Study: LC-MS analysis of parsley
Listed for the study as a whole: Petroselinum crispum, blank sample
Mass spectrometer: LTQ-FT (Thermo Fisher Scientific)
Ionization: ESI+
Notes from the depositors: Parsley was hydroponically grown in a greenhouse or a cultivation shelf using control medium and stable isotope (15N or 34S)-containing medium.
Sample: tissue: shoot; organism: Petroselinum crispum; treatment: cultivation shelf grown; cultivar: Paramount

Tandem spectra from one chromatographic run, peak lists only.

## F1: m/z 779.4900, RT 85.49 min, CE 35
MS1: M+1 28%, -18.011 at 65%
484.3580:16 535.1374:18 557.6702:17 565.5912:19 567.0252:16 576.1921:21 607.6113:15 635.0544:14 659.4019:15 693.4412:14 719.7716:25 726.3726:23 733.6793:27 743.3027:15 751.2194:20 752.5231:26 761.5034:100 762.5764:18

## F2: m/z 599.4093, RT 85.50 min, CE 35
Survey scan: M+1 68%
209.1676:8 221.1353:36 273.1460:7 275.2900:15 281.3162:12 325.2380:7 349.2727:13 363.2462:8 364.4066:14 365.3212:7 427.2176:22 441.4178:9 507.4721:83 563.4800:13 566.4222:36 580.7407:20 581.4665:100 582.3718:7

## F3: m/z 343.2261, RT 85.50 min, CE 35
134.9812:7 145.0844:7 151.0615:4 163.0214:13 181.1419:5 203.1456:4 209.0742:6 221.1620:38 243.1248:5 251.1948:4 263.2181:16 269.1574:6 286.2749:4 287.2659:12 307.3142:12 314.3507:8 324.3943:52 325.2843:100

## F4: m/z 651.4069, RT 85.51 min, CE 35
271.0639:100 403.1777:3 433.2507:6 475.1786:4 519.1622:66 565.2703:5 632.5358:3 633.5295:6

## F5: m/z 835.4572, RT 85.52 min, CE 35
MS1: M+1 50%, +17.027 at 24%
485.5098:21 487.3445:18 507.2671:18 528.2755:21 555.7322:18 585.3028:81 585.9606:20 660.5606:34 694.5805:36 697.4925:21 724.2206:18 727.7361:20 774.8690:27 789.6342:31 790.6413:26 799.5856:26 816.4896:62 817.4648:100

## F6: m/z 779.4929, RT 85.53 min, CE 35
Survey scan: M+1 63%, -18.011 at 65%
429.0036:27 500.4440:17 519.5436:16 547.1859:21 581.1655:13 584.2726:13 589.6550:14 617.5365:24 622.8922:17 645.4007:13 647.5350:15 701.4479:16 702.4977:14 735.1528:32 745.9023:13 761.4204:100 762.4514:12 771.4168:14

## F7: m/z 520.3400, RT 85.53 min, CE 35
184.0856:41 475.4070:3 501.7867:15 502.4645:100 503.4095:4

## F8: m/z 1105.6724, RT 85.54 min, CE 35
435.3705:20 625.3882:43 675.6510:28 737.7800:51 777.6702:33 833.8110:33 866.6355:35 941.3752:31 942.2062:21 943.3993:43 1042.6355:42 1051.7751:48 1059.9572:100 1063.0503:33 1069.4661:27 1073.7491:24 1086.1348:65 1087.7642:34

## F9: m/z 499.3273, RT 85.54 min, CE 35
245.2512:11 263.2716:11 311.2263:14 333.2939:12 337.3864:94 343.3386:7 347.3461:10 353.3929:7 365.2316:8 371.2526:21 379.0750:9 389.4138:9 407.3701:17 425.2603:8 445.4205:50 463.5253:23 481.2854:100 482.3804:7

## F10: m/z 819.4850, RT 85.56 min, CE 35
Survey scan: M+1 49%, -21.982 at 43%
351.3586:14 491.4055:100 499.2927:5 569.4100:58 657.4822:7 749.4747:8 801.4553:7

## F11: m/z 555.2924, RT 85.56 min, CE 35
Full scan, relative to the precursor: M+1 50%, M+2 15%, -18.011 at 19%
353.2444:9 359.2565:8 367.3440:7 371.2747:9 373.2449:8 383.3378:7 386.8724:11 388.0723:8 389.2794:9 425.3603:9 463.5540:7 481.8802:14 509.0264:15 511.4784:12 517.9989:7 523.3723:8 536.5422:100 537.4451:66

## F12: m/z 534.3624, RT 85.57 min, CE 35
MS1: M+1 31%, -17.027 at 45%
324.3985:8 355.1304:36 377.4518:8 384.1763:16 421.3197:10 446.6697:8 464.1144:13 474.7434:8 490.2873:8 493.3666:11 498.3386:21 499.3055:52 506.5506:10 515.4846:37 516.3912:100 517.3042:33 524.8428:11 525.8146:9

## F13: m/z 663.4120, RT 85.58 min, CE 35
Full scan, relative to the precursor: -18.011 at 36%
491.4510:4 495.3957:7 501.3300:5 550.7356:7 551.4365:56 589.3677:6 607.4581:100 635.3817:4 644.8323:4 645.4534:10

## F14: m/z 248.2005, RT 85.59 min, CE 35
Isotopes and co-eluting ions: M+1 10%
104.9496:47 121.9869:100

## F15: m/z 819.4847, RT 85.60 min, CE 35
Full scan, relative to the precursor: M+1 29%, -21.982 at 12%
351.3783:12 491.3793:100 569.4691:61 749.4793:3 800.9827:4

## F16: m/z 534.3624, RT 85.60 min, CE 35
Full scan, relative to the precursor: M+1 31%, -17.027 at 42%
308.8430:7 337.2022:7 355.0883:33 384.4391:12 456.3693:10 460.4379:8 473.3351:12 478.3410:13 481.4276:7 487.5703:6 498.1840:16 499.3372:96 502.5257:15 515.4424:14 516.3417:100 517.2288:27 525.4421:8 526.0693:8

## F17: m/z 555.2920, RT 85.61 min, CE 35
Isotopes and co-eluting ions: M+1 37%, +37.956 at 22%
269.1819:14 275.1023:18 367.2097:17 379.1848:16 387.2546:19 389.3123:27 421.3708:28 425.4109:20 467.3509:14 470.5679:16 490.9919:17 495.3540:14 509.5858:13 519.5243:15 523.1380:17 536.5787:94 537.4700:100 538.4177:16

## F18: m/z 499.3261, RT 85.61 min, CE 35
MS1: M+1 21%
245.2097:13 263.2961:16 317.2480:9 321.3164:7 333.3265:6 335.3355:6 337.3267:100 347.4293:5 352.7369:7 353.4103:12 365.3864:6 371.4291:21 389.3131:9 407.4215:7 425.2246:6 445.4324:33 463.4477:33 481.3661:58

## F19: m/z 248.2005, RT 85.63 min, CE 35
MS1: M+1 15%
104.9935:45 121.9851:100

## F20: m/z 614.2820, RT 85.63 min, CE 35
277.3471:23 413.0798:17 423.3851:18 425.3079:18 441.2048:18 469.3797:20 474.3237:18 479.3764:25 509.9796:28 538.4584:16 545.5458:19 554.3374:20 555.3604:18 566.9848:38 568.0355:40 571.9965:21 595.4377:100 596.3973:65

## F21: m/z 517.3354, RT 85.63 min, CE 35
267.2791:4 319.2247:4 331.2155:5 353.3713:4 387.3378:5 405.3494:22 407.3002:5 425.4351:14 443.3773:7 445.4760:4 447.3065:5 461.3306:4 471.4448:6 478.9252:4 481.5304:5 485.2139:4 487.2399:4 499.3041:100

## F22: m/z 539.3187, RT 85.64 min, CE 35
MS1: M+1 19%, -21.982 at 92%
203.1151:40 259.2269:54 355.2361:20 357.2581:15 373.3044:25 377.3900:42 389.3558:13 399.2985:14 405.3818:12 409.2720:12 425.3210:14 479.5276:13 481.4086:17 484.1315:12 492.7604:20 509.4299:18 520.3991:28 521.3711:100

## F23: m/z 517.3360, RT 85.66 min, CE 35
273.0331:5 299.2108:8 331.4000:6 337.1837:5 351.2340:8 387.3281:6 389.4051:4 405.4255:20 407.4335:8 415.4349:4 425.4570:7 426.3417:5 443.4017:9 471.3079:4 481.4293:8 498.5672:11 499.3770:100 508.1503:4

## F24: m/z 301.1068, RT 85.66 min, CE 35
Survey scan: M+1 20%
233.0301:100 286.0461:8

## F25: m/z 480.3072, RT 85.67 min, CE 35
317.3915:4 339.4150:70 419.2463:8 421.4829:4 462.2783:100

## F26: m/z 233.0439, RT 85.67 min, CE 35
172.9894:100 189.0193:3 205.0551:17 215.0766:4 217.9913:90

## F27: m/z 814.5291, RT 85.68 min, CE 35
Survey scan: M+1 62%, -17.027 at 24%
229.0102:18 491.5330:22 505.3461:97 521.3795:23 523.3218:35 535.1271:16 549.2094:17 551.3843:52 552.3480:19 589.3925:47 646.2205:18 729.3113:20 730.6076:18 741.6844:27 743.6254:17 757.7593:17 783.5486:24 797.5320:100

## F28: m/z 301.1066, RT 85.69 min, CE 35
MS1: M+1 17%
233.0399:100 286.1373:3

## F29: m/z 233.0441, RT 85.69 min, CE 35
172.9783:100 189.1058:5 205.0858:15 218.0367:85

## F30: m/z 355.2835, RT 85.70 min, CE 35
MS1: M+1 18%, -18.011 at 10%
149.0935:7 161.1432:3 164.9556:5 189.1622:4 225.2408:4 245.1655:33 247.2524:4 263.1817:60 265.2690:10 266.9917:8 281.0804:11 295.1716:4 309.2155:3 313.2427:9 314.0102:27 319.3631:6 331.2424:7 337.3118:100

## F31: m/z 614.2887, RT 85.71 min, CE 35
221.2587:15 447.2001:23 527.3878:15 532.0757:23 539.4272:24 544.4609:14 545.4388:41 546.5026:25 553.4173:15 555.4413:16 567.3109:62 568.3815:35 572.8157:18 577.5912:14 583.0327:15 595.4724:100 596.4365:48 597.5509:17

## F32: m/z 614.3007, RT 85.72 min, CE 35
289.2229:12 339.2287:12 356.7147:22 359.2428:13 367.3170:12 431.4761:26 479.4536:14 513.8515:18 518.1749:12 544.3384:26 545.4623:70 555.2487:16 567.2414:33 568.2757:73 571.1457:19 595.4149:100 596.3836:68 597.5182:19

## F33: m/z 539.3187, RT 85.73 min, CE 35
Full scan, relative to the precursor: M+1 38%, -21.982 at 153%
203.0794:49 259.0732:47 313.2189:9 351.2615:10 355.3811:13 367.2447:9 377.3579:29 387.3939:9 397.3870:10 426.3886:11 431.2245:16 439.4655:14 479.2593:12 493.6044:11 503.2979:23 509.2544:18 520.3203:25 521.3212:100

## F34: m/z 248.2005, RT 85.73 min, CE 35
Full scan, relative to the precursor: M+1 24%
104.9946:50 106.0222:14 121.9862:100 123.0093:32

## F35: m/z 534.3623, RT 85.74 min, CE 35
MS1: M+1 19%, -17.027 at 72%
267.8130:12 321.1244:13 337.3079:10 341.3492:10 356.1489:31 363.3908:15 384.7429:20 389.3058:14 391.2949:17 403.1350:15 409.4376:10 459.3007:16 489.3116:13 491.4248:20 500.3151:73 517.3605:100 518.2004:17 526.4744:13

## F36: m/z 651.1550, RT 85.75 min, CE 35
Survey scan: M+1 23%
271.1311:100 433.1453:5 475.2642:4 519.1484:62 565.1860:4 632.5829:4 633.4168:5

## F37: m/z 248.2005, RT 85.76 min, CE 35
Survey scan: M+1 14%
104.9994:49 105.9925:10 122.0057:100 123.0088:23

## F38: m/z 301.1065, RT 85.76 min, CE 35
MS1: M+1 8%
233.0632:100 234.0637:20 286.0359:3

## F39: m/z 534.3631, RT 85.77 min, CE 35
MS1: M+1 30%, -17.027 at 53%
351.4182:15 355.1859:12 356.1939:21 363.2539:11 365.4183:19 377.1766:11 391.3003:12 435.1820:13 437.4559:17 477.3238:10 479.4557:11 491.8898:11 500.3582:65 507.3201:20 516.2703:22 517.4420:100 518.3990:14 534.3558:11

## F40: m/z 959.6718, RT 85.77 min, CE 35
332.4000:45 526.4724:25 558.1840:24 585.5719:26 637.5561:30 659.5859:30 709.8243:52 715.6622:24 742.8112:31 784.3532:28 829.4461:58 858.7287:24 871.6216:31 909.2168:33 913.0612:35 914.8322:23 941.3061:100 941.9094:56

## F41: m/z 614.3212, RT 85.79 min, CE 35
313.0732:8 396.2234:8 464.2865:19 471.3531:8 483.4344:10 491.2180:8 539.4191:12 544.5751:15 545.4504:100 546.6047:40 567.2700:29 568.1264:33 578.2977:14 579.0462:16 583.4874:14 595.3619:58 596.4650:71 597.3021:9

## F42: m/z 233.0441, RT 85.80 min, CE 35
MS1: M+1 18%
122.0891:5 173.0587:25 174.0502:100 190.0988:5 206.0337:20 218.0808:10 219.0446:94

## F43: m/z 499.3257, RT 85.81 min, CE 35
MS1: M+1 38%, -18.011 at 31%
229.1687:12 263.2341:12 301.2109:14 306.2579:17 336.2585:18 353.1642:12 354.2759:21 371.3586:19 372.2604:36 380.4233:15 390.4147:13 408.2971:15 433.7914:13 445.6714:30 446.3807:54 464.3682:60 466.0687:32 482.4470:100

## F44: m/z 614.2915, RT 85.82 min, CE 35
349.2468:10 359.1193:8 441.2989:11 463.1262:18 464.4248:20 465.5206:8 479.4760:12 544.4591:26 545.4488:100 546.4792:73 567.3926:20 568.1617:36 569.3988:9 572.7661:17 577.5474:16 582.6594:15 595.4819:41 596.4930:62

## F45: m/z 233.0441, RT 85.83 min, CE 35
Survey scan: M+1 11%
122.0227:4 173.0336:24 174.0058:100 190.0083:5 206.0130:16 218.1092:13 219.0160:100

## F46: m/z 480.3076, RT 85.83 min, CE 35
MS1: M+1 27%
317.2498:10 339.3354:35 340.3380:48 419.3325:3 420.1897:5 435.1826:4 445.4435:3 461.7733:7 462.3753:54 463.3127:100

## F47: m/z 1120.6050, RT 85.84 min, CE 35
574.6514:50 648.2443:49 666.2681:32 722.5582:37 775.4052:73 820.5535:46 823.1613:52 864.3063:49 887.9911:71 902.0238:87 926.3690:31 935.4800:60 942.7183:59 948.2267:42 988.7363:100 1045.6854:30 1076.8096:54 1093.3600:55

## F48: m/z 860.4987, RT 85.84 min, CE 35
316.2209:60 512.2151:31 549.1625:38 552.4475:37 553.2193:64 574.4662:31 661.7759:30 686.4706:34 745.5770:33 747.6136:38 755.4033:31 799.3562:56 801.6266:46 809.4029:29 815.6324:29 816.5538:30 841.4383:82 842.1824:100

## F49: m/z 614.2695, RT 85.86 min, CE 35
295.2353:8 313.0998:9 463.2167:14 479.3033:14 521.2629:12 539.4222:19 544.3384:27 545.4537:100 546.5320:21 553.6390:8 554.5007:9 567.4604:32 568.4278:14 573.1119:19 578.6882:16 580.4425:9 595.5810:61 596.3073:23

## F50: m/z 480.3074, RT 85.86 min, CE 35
317.2679:9 321.2934:3 339.3400:55 365.4050:5 395.4414:4 419.1927:6 420.1469:4 423.2542:5 445.0995:3 446.8383:3 462.2442:64 463.3683:100

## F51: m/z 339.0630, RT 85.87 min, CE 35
107.0566:6 135.0812:9 147.0036:6 149.0863:10 163.0101:7 171.0190:7 177.2221:7 203.1425:6 241.2529:12 246.1519:6 247.2627:6 255.0930:12 257.1846:6 297.3439:9 311.2306:16 320.3589:47 321.3374:100 330.1413:6

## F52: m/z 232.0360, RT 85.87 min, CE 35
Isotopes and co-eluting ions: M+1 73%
173.0422:8 216.9688:100 218.0659:9

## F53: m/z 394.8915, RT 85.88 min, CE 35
146.9622:8 155.0757:4 201.0784:4 202.1716:3 278.2960:43 302.3000:16 311.2237:4 336.8313:5 341.2331:4 348.2565:100 349.3456:29 353.1664:4 360.3279:4 367.2908:6 376.3276:19 377.3437:27

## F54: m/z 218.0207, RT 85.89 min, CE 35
162.0684:18 189.9421:100

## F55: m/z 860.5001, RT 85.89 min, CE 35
458.2928:43 468.5131:61 551.2374:53 560.1089:56 565.2975:60 573.4783:30 659.5414:30 688.7429:35 701.4669:32 721.6993:33 757.5501:43 773.5845:31 776.4082:52 826.4765:31 827.5333:32 840.3579:29 841.2812:100 842.2214:100

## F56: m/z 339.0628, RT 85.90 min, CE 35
109.0792:11 121.0634:7 122.9383:7 147.1192:7 149.1356:9 163.1230:8 171.0002:10 203.1637:10 237.1132:6 245.2338:12 265.3080:10 279.3029:8 281.1625:7 297.2707:6 303.2664:12 311.1261:10 320.2704:41 321.3052:100

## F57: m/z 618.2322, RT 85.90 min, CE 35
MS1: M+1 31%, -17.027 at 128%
335.3140:12 337.7149:14 358.2755:18 391.4138:14 425.3397:27 433.1031:12 462.4717:15 467.9913:25 493.5185:17 525.4394:43 526.8041:26 543.2606:33 552.1826:11 555.3482:13 581.3951:21 599.4241:100 600.5699:86 609.5673:18

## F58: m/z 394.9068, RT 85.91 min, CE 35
146.9167:9 155.0170:3 201.0986:7 271.2575:3 278.2965:31 279.2121:3 291.1622:3 295.0875:3 302.1978:23 311.1197:4 321.2735:4 337.2076:3 348.2891:100 367.3654:11 376.2926:16 377.3723:29

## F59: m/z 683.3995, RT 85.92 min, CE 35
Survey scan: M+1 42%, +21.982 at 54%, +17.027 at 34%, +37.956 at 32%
293.2787:21 301.1927:66 302.2776:36 303.0482:46 403.3770:30 487.4671:19 533.3435:25 565.4047:24 573.0457:49 597.4294:43 605.5013:47 627.4409:24 634.7042:30 637.5549:44 652.4177:24 655.6525:46 664.4620:100 665.5010:96

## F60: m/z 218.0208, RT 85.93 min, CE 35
161.9936:19 189.9902:100
